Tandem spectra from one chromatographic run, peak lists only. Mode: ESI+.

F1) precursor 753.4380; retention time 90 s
strong (>30%): 70.068 84.048 102.059 115.089 136.078 226.124 247.117
medium (5-30%): 86.100 169.137 231.104 244.131 249.165 620.318 675.441

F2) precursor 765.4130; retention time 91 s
strong (>30%): 450.219 542.283 765.403
medium (5-30%): 448.240 451.222 540.307 543.287 544.286 673.344 674.346
weak (<5%): 115.090 380.224 525.259 748.393

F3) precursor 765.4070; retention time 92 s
strong (>30%): 450.218 542.281 765.401
medium (5-30%): 380.231 448.240 451.224 543.277 544.278 584.309 673.337
weak (<5%): 115.092 492.233 540.304 747.405

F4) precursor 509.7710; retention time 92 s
strong (>30%): 136.079 170.159 198.153 198.228 210.158
medium (5-30%): 81.066 88.115 107.053 147.048 171.165 182.160 191.048 233.091 314.295

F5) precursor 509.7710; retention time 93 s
strong (>30%): 136.079 170.158 198.155
medium (5-30%): 84.047 91.056 100.116 152.150 171.160 182.153 184.207 198.227 209.164 210.156 314.284

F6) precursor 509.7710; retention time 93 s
strong (>30%): 136.081 170.157 182.160 198.156 198.225 210.153
medium (5-30%): 100.115 107.050 119.053 171.162 199.155 209.173 297.261 314.286

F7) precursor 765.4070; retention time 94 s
strong (>30%): 450.220 542.283 543.283 765.409
medium (5-30%): 185.044 288.168 380.225 448.235 451.224 492.234 584.292 655.335 673.347 747.427

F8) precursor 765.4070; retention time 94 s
strong (>30%): 450.218 542.282 765.398
medium (5-30%): 186.053 380.219 451.230 543.283 673.339
weak (<5%): 330.171 422.231 448.224 449.243 544.287 674.351

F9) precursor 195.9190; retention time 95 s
strong (>30%): 138.955
medium (5-30%): 88.991 96.955 97.014 104.956 118.081 124.044 129.074 139.056 156.963 164.070 166.078 169.067 181.059

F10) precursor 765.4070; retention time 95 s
strong (>30%): 450.216 542.285 543.284 765.404
medium (5-30%): 380.224 448.233 451.224 492.227 540.297 584.300 673.348 674.343
weak (<5%): 544.295 747.407

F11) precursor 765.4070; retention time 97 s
strong (>30%): 450.220 542.281 765.405
medium (5-30%): 288.158 380.225 432.207 451.225 492.229 543.282 544.297 673.342 674.335
weak (<5%): 204.103 448.235

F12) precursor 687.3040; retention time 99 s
strong (>30%): 303.076 407.229 409.238 687.311
medium (5-30%): 217.121 241.087 301.064 313.178 389.211 408.228 425.234 521.170 569.273 583.276

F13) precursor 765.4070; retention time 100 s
strong (>30%): 542.282 543.280 765.398
medium (5-30%): 288.164 380.218 448.240 450.217 451.215 540.311 544.284 584.295 674.335
weak (<5%): 673.348 747.393

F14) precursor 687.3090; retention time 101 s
strong (>30%): 303.072 407.226 687.306
medium (5-30%): 171.089 241.091 243.107 297.194 301.062 408.221 409.230 409.256 521.177 569.272 569.293

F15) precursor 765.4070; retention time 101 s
strong (>30%): 542.285 543.287
medium (5-30%): 204.117 208.087 275.986 288.160 316.153 368.164 380.224 450.200 450.225 464.238 542.359 673.332

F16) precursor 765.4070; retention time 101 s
strong (>30%): 450.214 542.277 765.410
medium (5-30%): 380.216 380.266 381.231 448.240 451.219 472.221 540.308 543.256 543.293 629.362 673.335

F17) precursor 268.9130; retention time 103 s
strong (>30%): 171.945 173.942 229.921
medium (5-30%): 81.073 97.100 165.071 165.975 167.067 167.965 180.924 198.938 222.948 247.926 249.941

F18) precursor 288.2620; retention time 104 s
strong (>30%): 88.079
medium (5-30%): 74.062 117.888 191.077 242.251
weak (<5%): 89.085 93.076 94.068 100.118 105.077 149.121 161.070 166.086 188.095

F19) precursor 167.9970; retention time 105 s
strong (>30%): 135.018 136.024
medium (5-30%): 77.041 80.052 92.053 108.007 109.014 110.022 124.025 167.997
weak (<5%): 65.042 90.036 91.045 134.007

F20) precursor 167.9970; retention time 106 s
strong (>30%): 109.014 135.017 136.023
medium (5-30%): 108.006 124.025 167.998
weak (<5%): 90.037 91.046 92.051 110.024 134.009 137.013 137.028

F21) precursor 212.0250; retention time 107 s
strong (>30%): 135.018 136.024 167.998
medium (5-30%): 92.054 108.004 109.015 122.009 124.026 137.028 165.983 168.999
weak (<5%): 110.021 166.989 169.995

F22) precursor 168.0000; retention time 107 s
strong (>30%): 135.018 136.025
medium (5-30%): 108.006 109.014 110.022 124.025 167.998
weak (<5%): 90.037 91.045 92.052 134.009 138.014

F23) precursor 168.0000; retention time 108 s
strong (>30%): 135.017
medium (5-30%): 77.041 80.054 92.053 108.006 109.013 110.022 124.026 136.024 167.998
weak (<5%): 65.041 90.037 134.009 137.010

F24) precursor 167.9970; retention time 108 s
strong (>30%): 135.018 136.024
medium (5-30%): 91.043 108.007 109.015 110.022 124.026 134.010 137.016 167.998
weak (<5%): 90.038 92.052 125.027 138.019

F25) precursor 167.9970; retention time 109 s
strong (>30%): 109.012 135.018 136.024
medium (5-30%): 65.040 77.042 91.047 92.053 97.013 108.006 110.017 124.027 167.998
weak (<5%): 80.052 81.991

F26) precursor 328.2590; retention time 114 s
strong (>30%): 209.878 227.890
medium (5-30%): 106.053 210.876 228.890 229.888 245.899
weak (<5%): 88.012 88.018 95.088 123.118 210.896 211.886 250.906

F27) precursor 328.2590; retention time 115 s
strong (>30%): 209.878 227.890
medium (5-30%): 106.053 210.882 228.893
weak (<5%): 69.074 88.025 88.043 91.056 114.057 210.855 221.916 229.888 245.895

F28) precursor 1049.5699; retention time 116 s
strong (>30%): 136.083 212.242 368.301
medium (5-30%): 171.083 250.138 275.106 278.121 313.291 337.294 373.136 449.178 531.365 548.361 1016.510

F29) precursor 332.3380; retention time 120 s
strong (>30%): 91.058 258.903
medium (5-30%): 92.061 240.277 241.268
weak (<5%): 83.078 89.081 130.081 136.947 176.032 187.999 200.923 212.894 223.059

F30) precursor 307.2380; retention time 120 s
strong (>30%): 209.879 227.890
medium (5-30%): 207.884 210.882 245.901 250.907

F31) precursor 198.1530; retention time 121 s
strong (>30%): 138.954
medium (5-30%): 96.962 120.947 121.942 122.945 127.055 127.063 128.060 129.075 139.961 139.991 140.947 141.072
weak (<5%): 141.908

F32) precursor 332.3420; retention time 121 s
strong (>30%): 91.059
medium (5-30%): 83.089 92.065 240.272 258.894 276.902
weak (<5%): 91.101 120.073 132.100 134.066 165.987 166.981 226.139 275.149

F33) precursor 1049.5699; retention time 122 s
strong (>30%): 136.081 212.244 1032.541
medium (5-30%): 202.085 313.115 337.297 351.268 365.283 520.175 532.356 546.202 553.379 928.440 973.436

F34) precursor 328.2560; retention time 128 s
strong (>30%): 106.053 209.878 227.889
medium (5-30%): 83.090 88.042 93.072 95.088 107.088 109.098 210.878 228.890 245.896
weak (<5%): 60.050 77.041

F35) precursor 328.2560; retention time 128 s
strong (>30%): 209.877 227.889
medium (5-30%): 81.073 83.090 88.043 91.059 93.073 106.053 210.877 211.872 245.901
weak (<5%): 107.085 228.897 229.885

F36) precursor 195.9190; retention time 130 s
strong (>30%): 91.057 138.955
medium (5-30%): 69.938 72.942 72.989 77.042 78.987 96.963 120.939 120.950 129.991 156.968 157.045 165.078

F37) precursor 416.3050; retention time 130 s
strong (>30%): 203.148 219.179
medium (5-30%): 220.183
weak (<5%): 91.058 119.088 121.105 133.106 204.150

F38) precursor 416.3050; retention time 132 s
strong (>30%): 203.148 219.179
medium (5-30%): 204.151 220.182
weak (<5%): 91.057 161.135

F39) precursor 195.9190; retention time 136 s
strong (>30%): 138.957 156.970
medium (5-30%): 78.986 91.057 108.057 110.043 116.982 127.052 139.955 140.953 152.064 153.071 155.087 165.076

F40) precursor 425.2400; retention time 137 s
strong (>30%): 259.097 425.236
medium (5-30%): 136.064 147.048 149.119 192.091 203.111 259.127 303.115 330.814 364.247 389.229
weak (<5%): 128.067 365.826

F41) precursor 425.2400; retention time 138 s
strong (>30%): 259.100 425.235
medium (5-30%): 117.072 136.066 149.063 176.080 217.115 245.124 260.099 294.073 300.344 349.209 389.223 407.225

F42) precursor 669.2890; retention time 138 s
strong (>30%): 301.062 303.075 391.235
medium (5-30%): 91.056 147.125 217.173 304.073 315.685 389.213 390.217 392.242 479.226 601.123 669.290

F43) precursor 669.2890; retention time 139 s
strong (>30%): 303.077 389.210 390.225 391.235 392.233
medium (5-30%): 107.087 159.083 285.061 301.041 301.064 304.078 305.090 407.227 533.287

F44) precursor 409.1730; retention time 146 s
strong (>30%): 409.169
medium (5-30%): 100.036 123.126 132.093 153.095 196.056 198.159 227.056 254.971 346.124 352.128
weak (<5%): 86.060 247.893 256.242

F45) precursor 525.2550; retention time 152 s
strong (>30%): 407.224
medium (5-30%): 95.053 115.965 118.079 142.079 159.130 198.132 233.100 290.167 345.083 363.194 407.799 408.228 426.794

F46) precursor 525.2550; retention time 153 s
strong (>30%): 407.227
medium (5-30%): 119.049 140.139 153.911 157.075 199.018 213.098 215.980 328.172 364.209 394.263 408.233 409.223 440.377

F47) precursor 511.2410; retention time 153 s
strong (>30%): 407.227
medium (5-30%): 91.060 107.053 363.192 408.229
weak (<5%): 81.075 105.075 117.074 144.097 217.126 237.167 243.111 364.206 389.218

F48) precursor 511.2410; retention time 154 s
strong (>30%): 407.228
medium (5-30%): 217.129 363.201 408.230
weak (<5%): 91.056 105.072 117.074 119.084 155.090 167.089 171.081 195.122 213.092 364.213

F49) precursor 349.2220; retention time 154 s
strong (>30%): 105.075 117.073 129.072 141.074 155.090 165.071 166.082 167.088 168.093 169.102 179.087 181.105 205.111 207.122

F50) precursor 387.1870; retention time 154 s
strong (>30%): 105.073
medium (5-30%): 77.042 79.057 103.059 287.856
weak (<5%): 91.056 93.078 106.074 119.054 176.937

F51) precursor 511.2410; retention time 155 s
strong (>30%): 407.226
medium (5-30%): 91.057 93.073 363.202 408.231
weak (<5%): 131.092 133.106 155.089 159.117 167.090 209.140 217.129 241.090 364.205

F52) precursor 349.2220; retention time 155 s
strong (>30%): 91.058 128.065 129.073 141.074 143.089 152.063 155.089 165.074 167.090 169.106 179.090 181.106 183.126 195.121

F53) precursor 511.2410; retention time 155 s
strong (>30%): 407.227
medium (5-30%): 217.125 363.201 408.233
weak (<5%): 91.058 93.072 105.072 117.074 129.071 131.088 143.089 195.119 241.083 409.236

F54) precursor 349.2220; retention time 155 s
strong (>30%): 105.073 117.074 129.075 141.075 152.065 153.072 154.083 155.090 165.074 167.090 169.104 179.088 180.096 181.106

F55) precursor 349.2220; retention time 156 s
strong (>30%): 115.055 128.068 129.073 141.075 142.080 153.076 155.090 165.072 166.083 167.088 169.107 179.087 181.106 195.124

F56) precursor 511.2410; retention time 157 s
strong (>30%): 407.227
medium (5-30%): 363.200 408.229
weak (<5%): 91.057 95.050 117.074 119.050 129.072 131.088 169.104 213.099 217.122 364.210 409.239

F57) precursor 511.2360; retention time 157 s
strong (>30%): 407.225
medium (5-30%): 77.041 117.072 217.127 261.795 363.199 389.208 408.227
weak (<5%): 91.056 105.078 181.102 213.095 409.230 430.289

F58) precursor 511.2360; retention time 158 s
strong (>30%): 407.227
medium (5-30%): 91.060 129.070 145.105 167.076 213.081 363.202 364.200 377.258 408.231
weak (<5%): 77.043 141.075 143.093 155.096

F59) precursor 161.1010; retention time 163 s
strong (>30%): 77.042 91.058 103.057 105.074 115.058 121.069 127.058 128.064 131.053 145.069 146.074
medium (5-30%): 79.057 117.074 132.059

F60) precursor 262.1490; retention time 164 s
strong (>30%): 246.118 247.124
medium (5-30%): 186.096 187.102 203.136 206.087 232.101 262.149
weak (<5%): 145.067 145.092 146.100 188.111 205.079 248.127

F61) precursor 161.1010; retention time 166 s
strong (>30%): 77.041 91.058 103.057 105.074 121.068 127.057 131.053 145.069 146.078
medium (5-30%): 115.059 116.064 117.074 128.063 132.058

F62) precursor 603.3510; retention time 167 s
strong (>30%): 288.164 330.176 380.226
medium (5-30%): 136.115 172.074 204.100 208.095 286.180 289.167 347.205 378.241 381.228 422.239 511.284

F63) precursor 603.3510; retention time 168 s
strong (>30%): 288.160 380.229
medium (5-30%): 122.070 204.109 286.185 330.173 381.238 396.261 422.234 511.295 585.329 603.347
weak (<5%): 266.158 586.352

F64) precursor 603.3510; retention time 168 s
strong (>30%): 288.160 380.225
medium (5-30%): 204.103 244.102 266.150 286.184 330.169 378.257 381.228 422.223 494.265 512.286
weak (<5%): 164.116 365.224

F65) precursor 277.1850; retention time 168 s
strong (>30%): 132.908 133.914 149.913 179.112 235.178
medium (5-30%): 107.053 117.077 123.048 150.920 151.928 163.081 167.926 219.146 236.176

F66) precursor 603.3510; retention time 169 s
strong (>30%): 288.160 380.228 603.347
medium (5-30%): 164.112 172.078 204.101 330.177 381.218 397.219 423.249 493.257 511.293 512.289 585.347

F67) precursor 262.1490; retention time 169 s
strong (>30%): 246.118
medium (5-30%): 146.102 186.094 187.105 203.137 206.084 213.838 232.101 247.122 248.135 262.146
weak (<5%): 143.076 144.084 202.133

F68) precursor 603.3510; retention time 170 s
strong (>30%): 288.164 380.226
medium (5-30%): 132.042 173.982 204.106 311.183 330.180 378.249 381.229 511.306
weak (<5%): 134.099 270.161 382.229 489.273

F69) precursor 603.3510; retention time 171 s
strong (>30%): 288.162 380.222
medium (5-30%): 159.084 204.113 330.170 381.225 420.263 507.276 511.284 585.348 603.343
weak (<5%): 304.183 422.249 432.257

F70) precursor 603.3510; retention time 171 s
strong (>30%): 288.162 380.225
medium (5-30%): 89.061 105.074 204.108 266.157 271.157 330.177 381.231 382.243 422.227 487.720 511.289 512.295

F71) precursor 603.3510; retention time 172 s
strong (>30%): 288.160 380.224
medium (5-30%): 136.117 172.074 178.978 287.189 302.147 380.243 381.221 422.237 466.408 493.272 511.282 603.351

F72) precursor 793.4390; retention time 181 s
strong (>30%): 793.445
weak (<5%): 171.065 183.103 215.088 243.130 332.192 347.172 351.128 377.193 418.744 466.464 573.123 630.228 734.674

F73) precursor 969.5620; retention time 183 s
strong (>30%): 969.556
weak (<5%): 508.286 709.625 950.911 952.037

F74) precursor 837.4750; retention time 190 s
strong (>30%): 837.472
weak (<5%): 156.940 200.106 244.130 595.350 743.713

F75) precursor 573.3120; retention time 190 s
strong (>30%): 573.314
medium (5-30%): 171.068 188.922 243.127 516.746
weak (<5%): 209.133 245.883 259.111 260.116 331.168 334.940 442.004 456.796 473.753

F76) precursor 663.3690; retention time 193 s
strong (>30%): 663.365
weak (<5%): 421.146 501.309 502.326

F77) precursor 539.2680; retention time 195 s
strong (>30%): 407.228 408.236
medium (5-30%): 79.059 81.066 131.090 139.085 155.035 157.197 209.138 213.094 257.893 293.003 407.206
weak (<5%): 81.036

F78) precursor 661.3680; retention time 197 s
strong (>30%): 661.367
weak (<5%): 112.054 136.118 156.080 183.107 199.108 215.095 227.132 272.156 287.152 348.228 419.232 501.312 651.076

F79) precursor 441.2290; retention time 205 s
strong (>30%): 441.233
medium (5-30%): 215.091 348.829
weak (<5%): 111.045 142.058 143.088 156.085 171.083 175.061 199.094 243.160 286.064 336.228 366.829

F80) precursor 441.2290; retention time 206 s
strong (>30%): 441.230
medium (5-30%): 142.070 156.082 209.132 347.824 349.828 352.966
weak (<5%): 103.062 148.083 199.102 203.073 215.102 270.074 337.183

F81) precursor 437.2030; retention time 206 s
strong (>30%): 437.197
medium (5-30%): 286.111 303.127
weak (<5%): 123.006 147.087 150.923 153.075 190.177 201.065 287.854 313.873 332.901 337.816 352.035

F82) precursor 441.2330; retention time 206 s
strong (>30%): 441.232
medium (5-30%): 83.012 97.067 98.033 110.033 112.056 142.055 158.918 330.805 337.157 347.829
weak (<5%): 111.043 127.035 156.076

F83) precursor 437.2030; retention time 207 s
strong (>30%): 437.203
medium (5-30%): 106.069 135.075 260.902 299.264 359.909
weak (<5%): 116.056 121.041 121.099 136.122 182.153 253.798 264.090 416.194

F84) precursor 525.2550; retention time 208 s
strong (>30%): 407.226
medium (5-30%): 141.017 241.087 258.144 363.197 364.207 407.267 408.236
weak (<5%): 95.089 165.131 169.104 181.103 217.122 409.240

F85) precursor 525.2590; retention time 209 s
strong (>30%): 407.227
medium (5-30%): 214.110 363.196 407.331 408.234
weak (<5%): 91.057 121.065 172.106 235.155 241.097 242.106 304.224 305.988 423.281

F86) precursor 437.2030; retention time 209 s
strong (>30%): 437.202
medium (5-30%): 303.118 312.854 331.916 374.309
weak (<5%): 70.068 91.054 178.012 210.152 230.128 241.127 315.888 342.807 419.418

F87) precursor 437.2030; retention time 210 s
strong (>30%): 437.200
medium (5-30%): 303.123 304.127
weak (<5%): 117.069 132.053 132.099 166.029 167.085 177.957 182.159 236.954 256.889 308.291 313.885

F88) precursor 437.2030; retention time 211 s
strong (>30%): 437.206
medium (5-30%): 163.051 303.127
weak (<5%): 82.069 117.055 169.068 210.945 241.080 264.823 287.924 291.003 317.746 366.306 396.839

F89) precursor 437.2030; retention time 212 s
strong (>30%): 437.204
medium (5-30%): 65.038 91.057 256.874 259.916 303.126 304.130 313.899 345.819
weak (<5%): 99.083 141.126 159.080 337.889 358.877

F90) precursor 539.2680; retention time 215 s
strong (>30%): 407.228
medium (5-30%): 143.080 145.065 149.054 182.055 217.129 241.088 243.095 363.200 365.818 408.234 485.773
weak (<5%): 115.065 160.131

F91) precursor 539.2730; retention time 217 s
strong (>30%): 407.227
medium (5-30%): 363.200 408.231
weak (<5%): 155.037 217.127 241.088 409.231

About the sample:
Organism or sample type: Bacillus velezensis and Rhizoctonia solani
MS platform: Xevo G2 Q-Tof
Preparation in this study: Extracts from agar cultures analysed by LC-MS on a Xevo G2 Q-Tof, centroid data; three injections per sample.
Sample: setting: co-culture zone, B. velezensis side; treatment: co-culture with R. solani
Data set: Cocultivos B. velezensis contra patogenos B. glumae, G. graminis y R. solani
